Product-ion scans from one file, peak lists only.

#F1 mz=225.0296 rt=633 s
201.974 -> I=44;
160.987 -> I=100;
119.961 -> I=35;
101.950 -> I=74

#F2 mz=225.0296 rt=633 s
160.987 -> I=100

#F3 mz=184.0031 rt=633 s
184.003 -> I=100

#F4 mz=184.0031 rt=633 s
178.998 -> I=8;
160.987 -> I=25;
155.982 -> I=14;
142.977 -> I=6;
137.971 -> I=51;
119.961 -> I=57;
113.964 -> I=3;
101.950 -> I=100;
72.937 -> I=4

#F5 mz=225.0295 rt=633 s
201.973 -> I=49;
178.998 -> I=32;
160.987 -> I=100;
137.971 -> I=28;
119.960 -> I=42;
101.950 -> I=87

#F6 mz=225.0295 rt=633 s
201.974 -> I=47;
160.987 -> I=100;
119.961 -> I=38;
101.950 -> I=82

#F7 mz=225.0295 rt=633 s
160.987 -> I=100;
101.950 -> I=80

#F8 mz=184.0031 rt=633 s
178.998 -> I=7;
160.987 -> I=25;
155.982 -> I=14;
142.976 -> I=7;
137.971 -> I=49;
119.961 -> I=54;
113.964 -> I=3;
101.950 -> I=100;
72.937 -> I=4

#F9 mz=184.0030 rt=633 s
178.998 -> I=7;
160.987 -> I=25;
155.982 -> I=13;
142.977 -> I=7;
137.971 -> I=47;
119.961 -> I=54;
114.966 -> I=2;
113.964 -> I=3;
101.950 -> I=100;
72.937 -> I=3

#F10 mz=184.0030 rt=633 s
178.998 -> I=8;
160.987 -> I=25;
155.982 -> I=14;
142.977 -> I=6;
137.971 -> I=51;
119.961 -> I=55;
113.964 -> I=3;
101.950 -> I=100;
72.937 -> I=3

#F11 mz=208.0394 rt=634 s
208.039 -> I=3;
168.016 -> I=2;
167.013 -> I=30;
154.005 -> I=2;
139.018 -> I=7;
125.986 -> I=14;
104.030 -> I=2;
102.034 -> I=100;
97.991 -> I=6

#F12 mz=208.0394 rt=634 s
143.997 -> I=49;
125.986 -> I=27;
115.964 -> I=37;
84.960 -> I=100

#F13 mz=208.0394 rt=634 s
143.997 -> I=42;
84.960 -> I=100

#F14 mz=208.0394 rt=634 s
202.962 -> I=74;
84.960 -> I=100

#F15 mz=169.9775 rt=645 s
169.977 -> I=8;
146.981 -> I=12;
146.962 -> I=67;
128.951 -> I=100;
88.968 -> I=12;
70.958 -> I=7

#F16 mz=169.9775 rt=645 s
146.981 -> I=14;
146.962 -> I=69;
128.951 -> I=100;
88.969 -> I=11

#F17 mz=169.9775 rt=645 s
169.977 -> I=9;
146.981 -> I=10;
146.961 -> I=69;
128.951 -> I=100;
88.968 -> I=11

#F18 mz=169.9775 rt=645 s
146.981 -> I=17;
146.962 -> I=66;
128.951 -> I=100;
88.969 -> I=11

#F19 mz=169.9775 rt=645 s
146.962 -> I=86;
128.951 -> I=100;
88.969 -> I=13

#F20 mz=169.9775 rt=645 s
146.982 -> I=18;
146.962 -> I=65;
128.951 -> I=100

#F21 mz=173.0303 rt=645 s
167.951 -> I=7;
150.014 -> I=78;
149.941 -> I=100;
132.004 -> I=18;
131.930 -> I=50;
122.019 -> I=33;
90.903 -> I=24

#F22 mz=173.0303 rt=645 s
150.014 -> I=100;
149.941 -> I=71;
132.004 -> I=23;
131.930 -> I=36;
122.019 -> I=45;
90.903 -> I=18

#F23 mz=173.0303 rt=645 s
150.014 -> I=100;
149.979 -> I=7;
149.941 -> I=36;
132.004 -> I=23;
131.930 -> I=19;
122.019 -> I=47;
99.003 -> I=7;
90.903 -> I=10

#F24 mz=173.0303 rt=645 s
150.014 -> I=100;
149.979 -> I=10;
149.941 -> I=29;
132.004 -> I=23;
131.930 -> I=13;
122.019 -> I=48

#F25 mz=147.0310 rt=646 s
147.031 -> I=9;
142.026 -> I=12;
124.015 -> I=100;
123.965 -> I=11

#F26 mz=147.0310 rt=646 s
147.031 -> I=9;
142.026 -> I=12;
124.015 -> I=100;
123.965 -> I=22

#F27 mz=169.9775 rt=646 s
169.977 -> I=7;
146.981 -> I=12;
146.962 -> I=69;
128.951 -> I=100;
88.969 -> I=11

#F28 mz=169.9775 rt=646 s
146.981 -> I=13;
146.962 -> I=69;
128.971 -> I=8;
128.951 -> I=100;
88.969 -> I=11

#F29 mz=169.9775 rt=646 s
169.977 -> I=8;
146.981 -> I=10;
146.962 -> I=70;
128.951 -> I=100;
88.968 -> I=11

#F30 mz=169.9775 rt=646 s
146.981 -> I=16;
146.962 -> I=69;
128.951 -> I=100;
88.969 -> I=11

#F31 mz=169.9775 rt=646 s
146.962 -> I=71;
128.951 -> I=100

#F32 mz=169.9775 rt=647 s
169.978 -> I=10;
167.013 -> I=33;
154.990 -> I=31;
145.035 -> I=13;
125.986 -> I=20;
113.964 -> I=14;
111.039 -> I=13;
111.020 -> I=15;
110.020 -> I=58;
102.034 -> I=100

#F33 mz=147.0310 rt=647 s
147.031 -> I=9;
142.026 -> I=12;
124.015 -> I=100;
123.965 -> I=10

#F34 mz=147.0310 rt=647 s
147.031 -> I=9;
142.026 -> I=11;
124.015 -> I=100;
123.965 -> I=21

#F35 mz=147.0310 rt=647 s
147.031 -> I=8;
142.026 -> I=13;
124.015 -> I=100;
123.964 -> I=8

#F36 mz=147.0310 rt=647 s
142.026 -> I=13;
124.015 -> I=100

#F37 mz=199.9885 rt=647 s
182.985 -> I=11;
167.013 -> I=30;
154.990 -> I=26;
145.035 -> I=11;
125.986 -> I=16;
113.964 -> I=12;
111.039 -> I=12;
111.020 -> I=12;
110.020 -> I=53;
102.034 -> I=100

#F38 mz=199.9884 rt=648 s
176.959 -> I=56;
158.962 -> I=26;
158.949 -> I=12;
153.956 -> I=12;
148.977 -> I=100;
146.962 -> I=56;
135.946 -> I=19;
130.967 -> I=52;
128.951 -> I=78;
55.935 -> I=13

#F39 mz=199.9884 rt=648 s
176.973 -> I=16;
176.959 -> I=35;
158.962 -> I=45;
153.956 -> I=20;
148.977 -> I=62;
146.962 -> I=75;
135.946 -> I=31;
130.967 -> I=33;
128.951 -> I=100;
88.969 -> I=17

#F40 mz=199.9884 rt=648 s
176.959 -> I=60;
158.962 -> I=21;
158.949 -> I=15;
153.956 -> I=11;
148.977 -> I=100;
146.962 -> I=52;
135.946 -> I=19;
130.967 -> I=54;
128.951 -> I=76;
55.935 -> I=11

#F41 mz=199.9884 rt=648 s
176.959 -> I=35;
158.962 -> I=41;
153.956 -> I=21;
148.977 -> I=64;
146.962 -> I=70;
135.946 -> I=33;
130.967 -> I=34;
128.951 -> I=100;
88.969 -> I=17;
55.935 -> I=22

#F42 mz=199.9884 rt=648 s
176.959 -> I=48;
158.962 -> I=40;
153.956 -> I=18;
148.977 -> I=84;
146.962 -> I=69;
135.946 -> I=28;
130.967 -> I=45;
128.951 -> I=100;
88.969 -> I=16;
55.935 -> I=18

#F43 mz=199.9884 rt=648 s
176.959 -> I=62;
158.962 -> I=36;
158.949 -> I=14;
153.956 -> I=16;
148.977 -> I=100;
146.962 -> I=69;
135.946 -> I=26;
130.967 -> I=53;
128.951 -> I=95;
88.969 -> I=13

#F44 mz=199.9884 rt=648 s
176.959 -> I=34;
158.962 -> I=45;
153.956 -> I=22;
148.977 -> I=65;
146.962 -> I=77;
135.946 -> I=31;
130.967 -> I=33;
128.951 -> I=100;
88.969 -> I=17;
55.935 -> I=20

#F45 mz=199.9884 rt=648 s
176.959 -> I=50;
158.962 -> I=40;
153.956 -> I=19;
148.977 -> I=80;
146.962 -> I=73;
135.946 -> I=29;
130.967 -> I=42;
128.951 -> I=100

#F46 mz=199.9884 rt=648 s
176.958 -> I=39;
158.962 -> I=45;
148.977 -> I=76;
146.962 -> I=80;
135.946 -> I=32;
130.967 -> I=38;
128.951 -> I=100

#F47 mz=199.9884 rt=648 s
148.977 -> I=81;
146.962 -> I=74;
128.951 -> I=100

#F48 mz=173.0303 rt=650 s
167.951 -> I=7;
150.014 -> I=72;
149.941 -> I=100;
132.004 -> I=17;
131.930 -> I=49;
122.019 -> I=34;
90.903 -> I=26

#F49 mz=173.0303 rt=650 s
150.014 -> I=100;
149.978 -> I=6;
149.941 -> I=56;
132.004 -> I=16;
131.930 -> I=21;
122.019 -> I=51;
99.003 -> I=9;
90.903 -> I=17

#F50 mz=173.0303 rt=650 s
150.014 -> I=100;
149.941 -> I=46;
132.004 -> I=25;
131.930 -> I=22;
122.019 -> I=47;
90.903 -> I=11

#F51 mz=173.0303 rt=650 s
150.014 -> I=100;
149.941 -> I=36;
132.004 -> I=22;
131.930 -> I=16;
122.019 -> I=44

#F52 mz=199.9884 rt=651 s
176.973 -> I=16;
176.959 -> I=39;
158.962 -> I=48;
153.956 -> I=21;
148.977 -> I=67;
146.962 -> I=77;
135.946 -> I=28;
130.967 -> I=34;
128.951 -> I=100;
88.969 -> I=18

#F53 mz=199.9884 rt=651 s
176.959 -> I=62;
158.962 -> I=37;
158.949 -> I=14;
153.956 -> I=15;
148.977 -> I=100;
146.961 -> I=68;
135.945 -> I=24;
130.967 -> I=52;
128.951 -> I=93;
88.968 -> I=13

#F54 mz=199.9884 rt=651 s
176.959 -> I=63;
158.961 -> I=22;
158.948 -> I=13;
153.956 -> I=10;
148.977 -> I=100;
146.961 -> I=50;
135.945 -> I=14;
130.967 -> I=49;
128.951 -> I=67

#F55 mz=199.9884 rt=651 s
176.959 -> I=56;
158.962 -> I=37;
153.956 -> I=16;
148.977 -> I=92;
146.962 -> I=67;
135.946 -> I=25;
130.967 -> I=49;
128.951 -> I=100;
88.968 -> I=14;
55.935 -> I=12

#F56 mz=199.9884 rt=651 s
176.959 -> I=64;
158.962 -> I=36;
158.949 -> I=14;
153.956 -> I=17;
148.977 -> I=100;
146.962 -> I=68;
135.946 -> I=25;
130.967 -> I=52;
128.951 -> I=95;
88.969 -> I=14

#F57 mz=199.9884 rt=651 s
176.958 -> I=47;
158.962 -> I=37;
153.956 -> I=19;
148.977 -> I=83;
146.962 -> I=72;
135.946 -> I=30;
130.967 -> I=44;
128.951 -> I=100;
88.969 -> I=16;
55.935 -> I=18

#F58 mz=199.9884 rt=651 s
176.973 -> I=15;
176.959 -> I=34;
158.962 -> I=45;
153.956 -> I=20;
148.977 -> I=58;
146.962 -> I=75;
135.946 -> I=31;
130.967 -> I=31;
128.951 -> I=100;
88.968 -> I=16

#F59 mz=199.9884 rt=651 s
176.973 -> I=17;
176.959 -> I=37;
158.962 -> I=50;
153.956 -> I=20;
148.977 -> I=69;
146.962 -> I=76;
135.946 -> I=29;
130.967 -> I=36;
128.951 -> I=100;
88.969 -> I=17

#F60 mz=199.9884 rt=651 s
176.958 -> I=32;
158.962 -> I=44;
148.977 -> I=57;
146.962 -> I=71;
135.946 -> I=30;
130.967 -> I=29;
128.951 -> I=100

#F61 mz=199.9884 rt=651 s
148.977 -> I=76;
146.961 -> I=80;
128.951 -> I=100

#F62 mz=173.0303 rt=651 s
167.013 -> I=32;
154.990 -> I=32;
147.031 -> I=12;
145.035 -> I=18;
125.986 -> I=23;
113.964 -> I=18;
111.039 -> I=14;
111.020 -> I=14;
110.020 -> I=63;
102.034 -> I=100

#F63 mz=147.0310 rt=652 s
147.031 -> I=12;
145.035 -> I=18;
139.018 -> I=7;
125.986 -> I=24;
113.964 -> I=18;
111.039 -> I=13;
111.020 -> I=14;
110.020 -> I=60;
102.034 -> I=100;
97.992 -> I=8

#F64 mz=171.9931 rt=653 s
171.993 -> I=7;
148.977 -> I=100;
130.967 -> I=54;
125.961 -> I=18;
107.950 -> I=19;
89.940 -> I=18

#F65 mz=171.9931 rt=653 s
171.993 -> I=5;
148.977 -> I=100;
130.967 -> I=53;
125.961 -> I=18;
107.950 -> I=19;
89.940 -> I=18

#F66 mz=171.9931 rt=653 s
171.993 -> I=4;
148.977 -> I=100;
130.967 -> I=52;
125.961 -> I=19;
107.950 -> I=19;
89.940 -> I=18

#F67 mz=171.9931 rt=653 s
171.993 -> I=8;
148.977 -> I=100;
130.967 -> I=55;
125.961 -> I=17;
107.951 -> I=19;
89.940 -> I=18

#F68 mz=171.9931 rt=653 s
148.977 -> I=100;
130.967 -> I=55;
125.961 -> I=17;
107.950 -> I=18;
89.940 -> I=16

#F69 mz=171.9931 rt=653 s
171.993 -> I=9;
148.977 -> I=100;
130.967 -> I=55;
125.961 -> I=19;
107.951 -> I=20;
89.940 -> I=17

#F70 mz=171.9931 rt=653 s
148.977 -> I=100;
130.967 -> I=50;
125.961 -> I=18;
107.950 -> I=18;
89.940 -> I=16

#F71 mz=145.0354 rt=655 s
122.019 -> I=100;
121.966 -> I=18;
97.008 -> I=6

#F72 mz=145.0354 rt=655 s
145.035 -> I=6;
122.019 -> I=100;
121.966 -> I=23

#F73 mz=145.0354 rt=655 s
122.019 -> I=100;
121.966 -> I=68;
62.929 -> I=12

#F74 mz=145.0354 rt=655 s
122.019 -> I=100;
121.966 -> I=17;
97.008 -> I=6

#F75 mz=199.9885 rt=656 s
171.993 -> I=17;
169.978 -> I=15;
167.013 -> I=38;
154.990 -> I=37;
145.035 -> I=23;
125.986 -> I=27;
113.964 -> I=20;
111.039 -> I=14;
110.020 -> I=61;
102.034 -> I=100

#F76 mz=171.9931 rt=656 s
171.993 -> I=65;
169.998 -> I=4;
147.031 -> I=56;
146.039 -> I=4;
145.035 -> I=100;
143.040 -> I=19

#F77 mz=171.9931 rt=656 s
171.993 -> I=6;
148.977 -> I=100;
130.967 -> I=52;
125.961 -> I=18;
107.951 -> I=18;
89.940 -> I=17

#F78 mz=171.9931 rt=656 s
171.993 -> I=6;
148.977 -> I=100;
130.967 -> I=55;
125.961 -> I=17;
107.950 -> I=18;
89.940 -> I=16

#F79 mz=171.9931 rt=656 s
171.993 -> I=5;
148.977 -> I=100;
130.967 -> I=53;
125.961 -> I=18;
107.950 -> I=18;
89.940 -> I=17

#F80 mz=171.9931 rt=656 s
171.993 -> I=8;
148.977 -> I=100;
130.967 -> I=53;
125.961 -> I=18;
107.950 -> I=18;
89.940 -> I=16

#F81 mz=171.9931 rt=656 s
148.977 -> I=100;
130.967 -> I=52;
125.961 -> I=18;
107.950 -> I=18;
89.940 -> I=16

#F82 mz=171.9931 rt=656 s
148.977 -> I=100;
130.967 -> I=51;
125.961 -> I=19;
107.950 -> I=18;
89.940 -> I=16

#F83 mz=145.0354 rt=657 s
145.035 -> I=100;
143.040 -> I=20

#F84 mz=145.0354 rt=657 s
145.035 -> I=5;
122.019 -> I=100;
121.966 -> I=23;
97.008 -> I=5

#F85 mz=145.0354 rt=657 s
145.035 -> I=5;
122.019 -> I=100;
121.966 -> I=16;
97.008 -> I=5

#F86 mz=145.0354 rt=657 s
122.019 -> I=100;
121.966 -> I=56;
62.929 -> I=10

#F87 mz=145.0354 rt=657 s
122.019 -> I=100;
121.966 -> I=9;
97.008 -> I=6

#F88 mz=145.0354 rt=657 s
122.019 -> I=100;
121.966 -> I=10

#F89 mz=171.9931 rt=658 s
171.993 -> I=6;
148.977 -> I=100;
130.967 -> I=53;
125.961 -> I=17;
107.950 -> I=18;
89.940 -> I=17

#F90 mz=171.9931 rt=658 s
171.993 -> I=7;
148.977 -> I=100;
130.967 -> I=38;
125.961 -> I=20;
107.951 -> I=18;
89.940 -> I=18

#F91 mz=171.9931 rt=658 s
171.993 -> I=5;
148.977 -> I=100;
130.967 -> I=51;
125.961 -> I=17;
107.950 -> I=18;
89.940 -> I=17

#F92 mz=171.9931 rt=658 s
171.993 -> I=8;
148.977 -> I=100;
130.967 -> I=54;
125.961 -> I=18;
107.950 -> I=19;
89.940 -> I=18

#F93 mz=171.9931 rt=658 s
148.977 -> I=100;
130.967 -> I=50;
125.961 -> I=17;
107.951 -> I=18;
89.940 -> I=16

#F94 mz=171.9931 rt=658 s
148.977 -> I=100;
130.967 -> I=50;
125.961 -> I=17;
107.951 -> I=16;
89.940 -> I=17

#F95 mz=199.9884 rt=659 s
176.973 -> I=14;
176.959 -> I=49;
158.962 -> I=42;
153.956 -> I=19;
148.977 -> I=81;
146.962 -> I=75;
135.946 -> I=27;
130.967 -> I=45;
128.951 -> I=100;
88.968 -> I=16

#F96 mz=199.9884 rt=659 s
176.959 -> I=50;
158.962 -> I=38;
153.956 -> I=19;
148.977 -> I=87;
146.962 -> I=74;
135.946 -> I=29;
130.967 -> I=44;
128.951 -> I=100;
88.968 -> I=15;
55.935 -> I=14

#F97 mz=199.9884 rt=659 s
176.959 -> I=63;
158.962 -> I=31;
158.949 -> I=12;
153.956 -> I=15;
148.977 -> I=100;
146.962 -> I=64;
135.946 -> I=22;
130.967 -> I=54;
128.951 -> I=89;
55.935 -> I=13

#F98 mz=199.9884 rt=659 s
176.959 -> I=64;
158.961 -> I=27;
158.949 -> I=13;
153.956 -> I=11;
148.977 -> I=100;
146.962 -> I=59;
135.946 -> I=17;
130.967 -> I=52;
128.951 -> I=81;
88.969 -> I=10

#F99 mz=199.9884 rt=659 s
176.958 -> I=44;
158.962 -> I=37;
153.956 -> I=19;
148.977 -> I=72;
146.962 -> I=68;
135.946 -> I=30;
130.967 -> I=36;
128.951 -> I=100;
88.969 -> I=16;
55.935 -> I=13

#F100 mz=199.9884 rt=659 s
176.959 -> I=52;
158.962 -> I=43;
153.956 -> I=18;
148.977 -> I=87;
146.962 -> I=78;
135.946 -> I=28;
130.967 -> I=44;
128.951 -> I=100;
88.968 -> I=16

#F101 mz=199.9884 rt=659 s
176.959 -> I=31;
158.962 -> I=43;
153.956 -> I=20;
148.977 -> I=56;
146.962 -> I=69;
135.946 -> I=34;
130.967 -> I=30;
128.951 -> I=100;
88.968 -> I=16;
55.935 -> I=15

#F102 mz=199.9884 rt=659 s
176.959 -> I=26;
158.962 -> I=49;
153.956 -> I=22;
148.977 -> I=51;
146.962 -> I=72;
135.946 -> I=32;
130.967 -> I=25;
128.951 -> I=100;
88.969 -> I=17;
55.935 -> I=18

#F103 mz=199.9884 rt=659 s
176.958 -> I=53;
158.961 -> I=41;
148.977 -> I=77;
146.961 -> I=71;
130.967 -> I=41;
128.951 -> I=100

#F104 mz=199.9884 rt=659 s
148.977 -> I=83;
146.962 -> I=80;
128.951 -> I=100

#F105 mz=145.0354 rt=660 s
145.035 -> I=5;
122.019 -> I=100;
121.966 -> I=16;
97.008 -> I=5

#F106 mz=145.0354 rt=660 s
122.019 -> I=100;
121.966 -> I=9;
97.008 -> I=6

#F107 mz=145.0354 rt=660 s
122.019 -> I=100;
121.966 -> I=24

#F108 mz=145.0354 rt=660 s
122.019 -> I=100;
121.966 -> I=62;
62.929 -> I=10

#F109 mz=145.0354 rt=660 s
122.019 -> I=100;
121.966 -> I=7
